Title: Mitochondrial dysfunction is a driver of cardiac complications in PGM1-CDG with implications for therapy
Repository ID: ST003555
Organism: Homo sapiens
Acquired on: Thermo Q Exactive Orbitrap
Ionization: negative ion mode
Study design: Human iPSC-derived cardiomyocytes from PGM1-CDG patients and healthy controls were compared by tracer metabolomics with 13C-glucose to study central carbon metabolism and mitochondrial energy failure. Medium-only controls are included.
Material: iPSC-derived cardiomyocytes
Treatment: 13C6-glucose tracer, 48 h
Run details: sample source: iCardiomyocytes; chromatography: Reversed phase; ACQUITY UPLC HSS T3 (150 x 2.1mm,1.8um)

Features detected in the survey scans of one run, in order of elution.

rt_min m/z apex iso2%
25.46 317.207 2.1e6 -
25.46 498.355 1.8e6 -
25.46 413.302 1.7e6 -
25.46 171.150 1.5e6 -
25.47 268.191 4.4e6 -
25.47 85.030 9.7e5 -
25.47 258.171 9.6e5 -
25.47 253.144 5.0e5 -
25.48 266.176 7.6e6 -
25.48 385.306 1.1e6 -
25.48 484.339 9.7e5 -
25.48 233.118 8.8e5 -
25.48 240.154 7.3e5 -
25.49 257.187 4.0e6 -
25.50 210.114 6.3e5 -
25.53 280.155 7.2e5 -
25.54 350.233 1.1e6 -
25.55 523.376 3.9e6 -
25.55 525.391 1.6e6 -
25.55 325.213 1.2e6 -
25.55 285.226 1.1e6 -
25.55 284.132 9.8e5 -
25.55 266.212 5.1e5 -
25.56 524.407 9.7e5 -
25.56 386.254 5.2e5 -
25.57 142.124 6.2e6 -
25.57 509.360 2.8e6 -
25.57 139.077 2.0e6 -
25.57 511.376 1.3e6 -
25.58 344.243 1.0e7 -
25.58 116.929 7.4e6 -
25.58 284.223 6.8e6 -
25.58 73.030 3.9e6 -
25.58 198.150 2.6e6 -
25.58 318.183 9.5e5 -
25.58 289.185 8.6e5 -
25.58 319.215 6.5e5 -
25.58 194.119 5.7e5 -
25.59 343.259 1.4e7 -
25.59 283.239 3.1e6 -
25.60 337.285 1.1e6 -
25.60 510.392 8.2e5 -
25.61 342.300 1.4e7 -
25.62 339.228 1.9e6 -
25.65 73.030 3.6e6 -
25.65 223.020 1.8e6 -
25.65 222.114 6.8e5 -
25.66 127.113 5.1e5 -
25.68 211.134 1.0e7 -
25.69 116.929 8.5e6 -
25.70 145.087 2.0e6 -
25.70 183.139 1.9e6 -
25.71 142.020 1.1e6 -
25.73 338.197 8.3e5 -
25.74 116.929 8.1e6 -
25.74 302.197 2.1e6 -
25.74 201.150 1.4e6 -
25.75 328.285 1.2e7 -
25.75 193.123 6.0e5 -
25.75 337.213 4.7e5 -
25.78 196.171 1.4e6 -
25.80 156.103 1.4e7 -
25.80 122.025 2.2e6 -
25.80 169.048 1.1e6 -
25.80 240.124 5.4e5 -
25.80 169.012 5.0e5 -
25.81 327.228 2.1e6 -
25.81 127.001 1.7e6 -
25.83 381.239 5.1e5 -
25.83 73.030 3.6e6 -
25.83 313.221 4.8e5 -
25.84 371.255 2.6e6 -
25.86 281.195 4.5e6 -
25.86 298.165 1.3e6 -
25.86 262.145 6.0e5 -
25.87 242.176 1.6e7 -
25.87 312.218 2.8e6 -
25.87 252.197 1.9e6 -
25.89 359.254 2.4e6 -
25.89 292.155 1.7e6 -
25.90 354.191 1.4e6 -
25.91 526.387 5.8e5 -
25.91 155.108 4.9e5 -
25.92 264.197 3.7e6 -
25.92 298.275 1.3e6 -
25.93 102.056 3.2e6 -
25.93 171.122 8.5e5 -
25.94 116.929 9.0e6 -
25.94 325.201 1.2e6 -
25.94 267.208 7.8e5 -
25.94 223.028 6.1e5 -
25.95 239.060 2.5e6 -
25.95 251.213 1.6e6 -
25.96 329.244 3.2e6 -
25.96 357.239 1.5e6 -
25.96 308.186 1.3e6 -
25.96 327.265 7.4e5 -
25.97 310.202 1.1e7 -
25.97 240.197 6.6e5 -
25.98 228.160 7.1e6 -
25.98 192.139 4.0e6 -
25.99 415.317 7.1e5 -
26.01 293.223 6.6e5 -
26.02 316.212 1.5e6 -
26.03 335.233 1.1e6 -
26.03 181.123 1.0e6 -
26.04 281.223 4.2e6 -
26.05 116.929 8.7e6 -
26.05 186.150 9.1e5 -
26.05 561.403 7.4e5 -
26.05 223.083 6.6e5 -
26.06 334.249 6.8e6 -
26.06 208.134 6.0e6 -
26.06 292.191 3.1e6 -
26.06 401.338 1.0e6 -
26.07 281.187 5.6e5 -
26.07 299.186 1.1e6 -
26.07 366.301 5.5e5 -
26.08 243.160 9.2e5 -
26.10 322.202 9.9e5 -
26.11 283.103 2.9e6 -
26.12 354.228 6.9e6 -
26.13 187.134 8.6e5 -
26.15 237.137 5.0e5 -
26.18 328.212 4.5e6 -
26.18 241.156 8.4e5 -
26.18 279.171 4.8e5 -
26.19 345.275 1.6e6 -
26.19 368.316 9.2e5 -
26.19 393.348 7.8e5 -
26.19 352.248 6.2e5 -
26.20 372.202 6.5e5 -
26.21 285.254 4.8e5 -
26.22 365.244 2.6e6 -
26.22 395.255 9.4e5 -
26.24 303.228 5.8e5 -
26.25 493.365 6.3e5 -
26.25 324.236 5.9e5 -
26.26 326.233 1.4e7 -
26.26 266.212 5.8e6 -
26.26 73.030 2.9e6 -
26.26 140.108 2.6e6 -
26.26 296.132 1.3e6 -
26.27 355.223 8.9e5 -
26.27 243.179 8.8e5 -
26.27 224.075 6.6e5 -
26.28 383.254 5.2e6 -
26.28 324.178 1.1e6 -
26.28 509.397 5.7e5 -
26.29 142.124 5.7e6 -
26.29 323.233 3.0e6 -
26.29 256.192 2.1e6 -
26.29 279.207 1.6e6 -
26.29 194.155 1.0e6 -
26.29 351.228 5.4e5 -
26.29 582.486 5.1e5 -
26.30 416.022 2.6e6 -
26.30 318.228 8.4e5 -
26.30 250.145 1.5e6 -
26.30 223.145 8.4e5 -
26.31 236.105 3.0e6 -
26.31 221.155 2.3e6 -
26.31 220.147 1.1e6 -
26.31 315.192 1.1e6 -
26.31 369.275 6.7e5 -
26.31 520.329 6.1e5 -
26.32 286.202 1.8e6 -
26.32 326.197 1.7e6 -
26.32 250.181 1.3e6 -
26.32 375.178 9.5e5 -
26.32 100.077 8.7e5 -
26.35 254.176 4.2e6 -
26.35 73.030 3.0e6 -
26.35 239.165 8.1e5 -
26.35 174.114 6.5e5 -
26.39 372.238 1.8e6 -
26.39 370.223 9.8e5 -
26.39 363.228 9.4e5 -
26.39 309.170 8.5e5 -
26.39 336.217 5.6e5 -
26.39 309.254 5.2e5 -
26.40 309.218 1.4e6 -
26.41 312.290 8.5e6 -
26.41 319.215 1.1e6 -
26.42 283.239 4.0e6 -
26.44 369.239 3.3e6 -
26.46 240.197 7.0e5 -
26.47 262.181 1.3e6 -
26.47 195.139 7.2e5 -
26.48 239.129 4.2e6 -
26.48 395.328 1.6e6 -
26.48 427.281 8.4e5 -
26.52 401.338 1.2e6 -
26.52 198.114 9.4e5 -
26.52 566.455 6.9e5 -
26.53 116.929 9.4e6 -
26.53 339.301 8.0e6 -
26.53 375.278 1.2e6 -
26.53 385.306 1.1e6 -
26.53 238.218 9.5e5 -
26.53 254.212 6.1e5 -
26.53 407.255 5.7e5 -
26.54 278.176 2.7e6 -
26.54 412.270 6.9e5 -
26.54 227.176 3.6e6 -
26.55 183.187 2.8e6 -
26.55 181.171 7.1e5 -
26.56 329.208 1.7e6 -
26.56 496.339 1.4e6 -
26.56 509.360 1.1e6 -
26.56 318.183 9.0e5 -
26.56 305.163 5.9e5 -
26.57 342.228 1.6e7 2
26.57 269.187 9.0e6 -
26.57 199.145 8.5e6 -
26.57 340.212 6.6e6 -
26.57 154.087 1.3e6 -
26.57 234.150 1.1e6 -
26.57 384.238 6.7e5 -
26.57 316.168 4.8e5 -
26.58 216.160 2.4e6 -
26.58 236.129 1.9e6 -
26.58 242.212 8.9e5 -
26.58 241.192 5.9e5 -
26.59 167.108 5.0e5 -
26.60 281.195 7.3e6 -
26.62 325.201 1.6e6 -
26.63 320.222 1.2e6 -
26.63 256.228 1.1e6 -
26.64 575.419 2.7e6 -
26.64 316.249 2.0e6 -
26.64 702.517 2.0e6 -
26.65 276.160 1.0e7 -
26.65 697.538 2.8e6 10
26.65 480.217 1.0e6 -
26.65 384.241 1.0e6 -
26.65 236.165 8.5e5 -
26.65 436.282 8.0e5 -
26.65 625.434 5.3e5 -
26.66 629.465 6.7e5 -
26.66 347.233 6.5e5 -
26.67 259.137 9.6e5 -
26.68 294.171 2.2e6 -
26.69 373.270 1.3e6 -
26.69 393.275 6.8e5 -
26.70 319.202 6.0e5 -
26.71 356.243 8.5e5 -
26.73 266.212 8.0e6 -
26.75 300.217 2.2e6 -
26.76 326.233 1.1e7 -
26.76 140.108 1.9e6 -
26.76 493.365 5.6e5 -
26.76 340.248 5.3e5 -
26.77 327.228 1.3e6 -
26.77 267.216 1.2e6 -
26.77 409.270 9.2e5 -
26.77 281.223 1.3e7 -
26.77 312.290 1.2e7 -
26.77 306.207 8.8e6 -
26.77 256.192 3.1e6 -
26.77 128.108 2.7e6 -
26.77 508.376 5.8e5 -
26.78 212.166 1.1e7 -
26.79 317.199 9.7e5 -
26.79 655.481 4.9e5 -
26.80 358.223 2.9e6 -
26.80 313.294 2.5e6 -
26.80 299.205 9.2e5 -
26.80 380.244 7.1e5 -
26.81 342.300 5.0e6 -
26.82 213.169 1.4e6 -
26.83 356.207 2.0e6 -
26.84 313.213 4.3e6 -
26.84 374.218 1.0e6 -
26.85 257.187 7.4e5 -
26.85 302.189 6.0e5 -
26.85 227.165 5.5e5 -
26.86 200.166 1.4e6 -
26.86 525.355 5.1e5 -
26.87 260.186 9.5e5 -
26.88 301.205 9.1e5 -
26.88 423.322 6.5e5 -
26.88 429.325 6.0e5 -
26.89 453.370 1.0e7 4
26.89 100.934 8.7e6 -
26.89 325.249 4.2e6 -
26.90 115.077 1.7e6 -
26.90 439.354 8.0e5 -
26.90 373.234 7.8e5 -
26.91 393.348 6.7e6 -
26.91 395.291 4.8e6 -
26.92 311.234 7.8e5 -
26.93 290.197 3.0e6 -
26.93 337.285 2.1e6 -
26.93 398.310 5.2e5 -
26.94 275.186 1.9e6 -
26.94 357.275 1.2e6 -
26.96 413.302 3.7e6 -
26.96 397.307 2.3e6 -
26.96 125.097 1.5e6 -
26.96 265.181 1.2e6 -
26.96 295.239 1.1e6 -
26.96 326.252 7.7e5 -
26.98 367.246 9.6e5 -
26.99 716.532 1.0e6 -
26.99 650.475 6.9e5 -
27.00 666.470 5.9e5 -
27.00 128.108 2.8e6 -
27.00 757.508 1.0e6 -
27.00 594.413 8.0e5 -
27.00 636.460 7.4e5 -
27.01 735.527 8.0e6 9
27.01 449.263 4.4e6 -
27.01 467.186 2.6e6 -
27.01 368.258 1.4e6 -
27.01 463.248 6.7e5 -
27.02 87.044 5.0e6 -
27.02 677.486 1.3e6 -
27.02 87.043 8.2e5 -
27.03 309.218 4.1e6 -
27.03 369.239 2.9e6 -
27.03 717.516 9.9e5 -
27.04 332.270 8.3e5 -
27.05 293.187 2.0e6 -
27.06 315.228 1.6e6 -
27.06 367.272 1.1e6 -
27.06 280.179 4.9e5 -
27.07 186.150 5.0e5 -
27.07 239.126 4.9e5 -
27.07 367.276 4.8e5 -
27.08 157.123 1.7e7 -
27.08 263.213 2.7e6 -
27.08 355.223 8.8e5 -
27.08 285.218 7.0e5 -
27.09 663.470 6.8e5 -
27.09 481.348 6.2e5 -
27.09 395.328 5.6e5 -
27.10 245.187 7.2e6 -
27.10 295.202 5.3e6 -
27.10 367.247 9.8e5 -
27.10 220.134 8.8e5 -
27.12 169.087 9.8e5 -
27.13 480.344 2.1e6 -
27.13 305.208 2.0e6 -
27.13 399.286 1.3e6 -
27.13 246.190 1.0e6 -
27.13 394.260 7.6e5 -
27.15 278.176 8.0e6 -
27.15 366.301 1.1e6 -
27.16 237.137 2.5e6 -
27.16 252.197 1.2e6 -
27.16 212.202 8.0e5 -
27.17 339.264 6.1e5 -
27.17 385.226 5.2e5 -
27.18 349.249 1.3e7 2
27.18 386.254 1.7e6 -
27.19 354.228 5.0e6 -
27.20 334.238 7.0e6 -
27.20 408.309 2.7e6 -
27.20 653.620 1.7e6 -
27.20 386.327 8.7e5 -
27.20 168.103 6.0e5 -
27.21 447.134 3.1e6 -
27.21 422.294 7.1e5 -
27.21 485.433 6.5e5 -
27.22 435.286 2.7e6 -
27.22 251.152 2.7e6 -
27.22 293.223 1.0e6 -
27.22 169.123 1.0e6 -
27.23 316.212 1.1e6 -
27.24 325.158 9.5e5 -
27.25 323.186 1.5e6 -
27.26 329.244 3.7e6 -
27.26 227.213 1.0e6 -
27.26 326.317 5.1e5 -
27.27 375.278 3.3e6 29
27.27 252.160 1.8e6 -
27.27 666.615 1.5e6 -
27.27 364.260 7.2e5 -
27.27 213.197 6.1e5 -
27.28 426.322 6.8e5 -
27.29 238.181 1.4e6 -
27.29 190.124 6.6e5 -
27.32 234.150 9.1e5 -
27.33 595.506 4.7e5 -
27.35 224.166 6.1e6 -
27.35 328.212 5.1e6 -
27.35 609.522 1.8e6 -
27.35 385.306 9.7e5 -
27.35 267.207 5.9e5 -
27.35 495.344 5.7e5 -
27.36 264.197 3.3e6 -
27.36 339.301 2.6e6 -
27.36 318.183 2.1e6 29
27.36 370.223 9.7e5 -
27.36 510.364 7.3e5 -
27.38 270.207 5.6e6 -
27.39 330.228 3.9e6 -
27.39 283.110 9.7e5 -
27.39 315.265 6.3e5 -
